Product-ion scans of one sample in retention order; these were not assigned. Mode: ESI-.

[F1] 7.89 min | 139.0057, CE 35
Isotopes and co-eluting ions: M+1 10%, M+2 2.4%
mz 59.988 intensity 4,
mz 73.028 intensity 75,
mz 78.958 intensity 100,
mz 79.956 intensity 13,
mz 113.933 intensity 5

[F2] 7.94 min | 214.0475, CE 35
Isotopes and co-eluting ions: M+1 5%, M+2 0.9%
mz 78.958 intensity 67,
mz 140.010 intensity 100,
mz 152.994 intensity 22,
mz 171.006 intensity 2,
mz 214.048 intensity 36

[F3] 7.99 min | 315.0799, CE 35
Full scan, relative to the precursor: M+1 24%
mz 102.055 intensity 17,
mz 124.006 intensity 2,
mz 128.034 intensity 23,
mz 146.044 intensity 100,
mz 168.027 intensity 32

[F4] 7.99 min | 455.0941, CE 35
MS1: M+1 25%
mz 79.956 intensity 2,
mz 124.006 intensity 6,
mz 128.034 intensity 4,
mz 146.044 intensity 12,
mz 163.056 intensity 2,
mz 166.017 intensity 100,
mz 187.998 intensity 12,
mz 218.010 intensity 7,
mz 332.331 intensity 2,
mz 421.081 intensity 2

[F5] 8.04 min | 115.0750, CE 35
mz 59.012 intensity 4,
mz 71.012 intensity 93,
mz 71.049 intensity 26,
mz 87.007 intensity 23,
mz 115.075 intensity 100

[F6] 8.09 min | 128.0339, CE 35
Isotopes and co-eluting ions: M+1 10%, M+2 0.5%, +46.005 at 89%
mz 82.028 intensity 3,
mz 95.915 intensity 1,
mz 128.034 intensity 100

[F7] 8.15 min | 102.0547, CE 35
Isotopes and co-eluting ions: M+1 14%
mz 60.008 intensity 65,
mz 70.059 intensity 33,
mz 72.008 intensity 100,
mz 74.023 intensity 80

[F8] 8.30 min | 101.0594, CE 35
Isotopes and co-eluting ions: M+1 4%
mz 56.142 intensity 42,
mz 58.112 intensity 55,
mz 59.012 intensity 100,
mz 87.530 intensity 43,
mz 94.937 intensity 58

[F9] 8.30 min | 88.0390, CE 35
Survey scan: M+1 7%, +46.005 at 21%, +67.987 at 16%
mz 59.013 intensity 1,
mz 71.012 intensity 1,
mz 88.039 intensity 100

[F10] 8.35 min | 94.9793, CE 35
mz 76.969 intensity 100,
mz 94.979 intensity 54

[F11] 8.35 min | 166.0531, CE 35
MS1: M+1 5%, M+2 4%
mz 79.956 intensity 38,
mz 80.964 intensity 4,
mz 166.053 intensity 100

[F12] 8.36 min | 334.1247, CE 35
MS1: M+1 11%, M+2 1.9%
mz 59.012 intensity 5,
mz 78.957 intensity 8,
mz 96.008 intensity 33,
mz 98.023 intensity 4,
mz 99.055 intensity 11,
mz 111.055 intensity 5,
mz 113.034 intensity 100,
mz 119.023 intensity 4,
mz 137.034 intensity 8,
mz 152.052 intensity 3,
mz 153.066 intensity 6,
mz 154.060 intensity 7,
mz 166.052 intensity 3,
mz 179.045 intensity 46,
mz 196.072 intensity 83,
mz 197.055 intensity 10,
mz 214.082 intensity 24,
mz 239.230 intensity 4,
mz 295.365 intensity 4

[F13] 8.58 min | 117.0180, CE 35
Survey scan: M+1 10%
mz 73.028 intensity 100,
mz 99.007 intensity 9,
mz 99.925 intensity 5,
mz 117.018 intensity 28

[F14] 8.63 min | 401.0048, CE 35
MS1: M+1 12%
mz 78.958 intensity 100,
mz 80.073 intensity 7,
mz 96.968 intensity 10,
mz 330.331 intensity 8

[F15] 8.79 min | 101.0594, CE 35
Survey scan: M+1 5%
mz 53.209 intensity 45,
mz 57.033 intensity 100,
mz 59.013 intensity 82,
mz 62.588 intensity 42,
mz 72.192 intensity 47,
mz 72.196 intensity 50,
mz 85.257 intensity 56,
mz 91.186 intensity 54

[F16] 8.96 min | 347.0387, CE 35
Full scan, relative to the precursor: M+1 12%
mz 78.958 intensity 100,
mz 96.968 intensity 51,
mz 135.030 intensity 24,
mz 138.979 intensity 3,
mz 150.979 intensity 5,
mz 192.990 intensity 2,
mz 211.000 intensity 6,
mz 347.038 intensity 4

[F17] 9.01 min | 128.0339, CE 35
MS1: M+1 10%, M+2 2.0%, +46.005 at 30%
mz 53.970 intensity 3,
mz 79.956 intensity 13,
mz 82.028 intensity 6,
mz 128.034 intensity 100

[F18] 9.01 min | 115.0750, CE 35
mz 59.012 intensity 6,
mz 71.012 intensity 84,
mz 71.049 intensity 27,
mz 97.028 intensity 8,
mz 115.075 intensity 100

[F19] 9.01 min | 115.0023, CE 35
mz 58.011 intensity 4,
mz 59.012 intensity 11,
mz 71.012 intensity 100,
mz 71.049 intensity 29,
mz 115.002 intensity 13

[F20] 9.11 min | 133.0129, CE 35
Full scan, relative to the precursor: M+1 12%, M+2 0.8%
mz 71.012 intensity 42,
mz 72.992 intensity 10,
mz 89.023 intensity 8,
mz 115.002 intensity 100,
mz 133.013 intensity 40

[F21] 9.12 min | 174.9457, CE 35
mz 78.958 intensity 100,
mz 105.018 intensity 5,
mz 158.924 intensity 25

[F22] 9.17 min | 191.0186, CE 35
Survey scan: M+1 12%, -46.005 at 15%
mz 57.033 intensity 4,
mz 78.957 intensity 5,
mz 85.028 intensity 30,
mz 87.007 intensity 62,
mz 96.969 intensity 6,
mz 99.878 intensity 4,
mz 111.007 intensity 100,
mz 129.018 intensity 12,
mz 137.137 intensity 3,
mz 176.956 intensity 4,
mz 191.018 intensity 5

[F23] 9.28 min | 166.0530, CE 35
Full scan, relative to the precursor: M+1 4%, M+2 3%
mz 79.956 intensity 36,
mz 80.964 intensity 3,
mz 166.053 intensity 100

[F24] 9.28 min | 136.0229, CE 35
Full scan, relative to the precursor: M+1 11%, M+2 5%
mz 73.019 intensity 26,
mz 73.995 intensity 6,
mz 74.023 intensity 17,
mz 74.998 intensity 5,
mz 75.007 intensity 2,
mz 76.011 intensity 2,
mz 91.030 intensity 3,
mz 92.033 intensity 4,
mz 109.941 intensity 9,
mz 118.012 intensity 100,
mz 136.023 intensity 42

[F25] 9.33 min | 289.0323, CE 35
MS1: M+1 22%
mz 78.958 intensity 19,
mz 96.968 intensity 100,
mz 138.979 intensity 4,
mz 199.000 intensity 4

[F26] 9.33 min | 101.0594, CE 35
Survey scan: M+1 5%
mz 69.085 intensity 87,
mz 70.993 intensity 100

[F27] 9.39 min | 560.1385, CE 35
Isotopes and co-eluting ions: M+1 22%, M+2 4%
mz 89.023 intensity 7,
mz 96.008 intensity 25,
mz 96.959 intensity 18,
mz 101.023 intensity 8,
mz 111.055 intensity 5,
mz 113.034 intensity 100,
mz 137.034 intensity 5,
mz 153.066 intensity 4,
mz 163.060 intensity 4,
mz 179.045 intensity 27,
mz 196.072 intensity 89,
mz 197.056 intensity 15,
mz 205.071 intensity 10,
mz 214.062 intensity 4,
mz 214.082 intensity 75,
mz 225.007 intensity 55,
mz 285.028 intensity 12,
mz 345.049 intensity 27,
mz 348.129 intensity 14,
mz 445.109 intensity 5,
mz 462.176 intensity 4,
mz 543.114 intensity 4

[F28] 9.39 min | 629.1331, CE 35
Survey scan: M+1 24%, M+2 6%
mz 78.958 intensity 100,
mz 96.968 intensity 59,
mz 138.979 intensity 7,
mz 150.979 intensity 3,
mz 181.061 intensity 2,
mz 192.990 intensity 3,
mz 211.000 intensity 9,
mz 279.040 intensity 5,
mz 322.044 intensity 65,
mz 322.082 intensity 2

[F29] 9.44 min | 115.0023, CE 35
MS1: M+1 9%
mz 59.012 intensity 5,
mz 69.077 intensity 2,
mz 71.012 intensity 100,
mz 71.049 intensity 16,
mz 83.096 intensity 3,
mz 115.002 intensity 12

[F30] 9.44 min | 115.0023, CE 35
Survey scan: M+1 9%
mz 59.013 intensity 19,
mz 60.992 intensity 5,
mz 62.986 intensity 5,
mz 71.012 intensity 12,
mz 72.992 intensity 4,
mz 73.028 intensity 100,
mz 99.008 intensity 10,
mz 99.014 intensity 5,
mz 99.924 intensity 20,
mz 105.926 intensity 5

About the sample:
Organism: Mus musculus
MS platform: Thermo Q Exactive Orbitrap
Material: placenta
Genotype: wild type
Method: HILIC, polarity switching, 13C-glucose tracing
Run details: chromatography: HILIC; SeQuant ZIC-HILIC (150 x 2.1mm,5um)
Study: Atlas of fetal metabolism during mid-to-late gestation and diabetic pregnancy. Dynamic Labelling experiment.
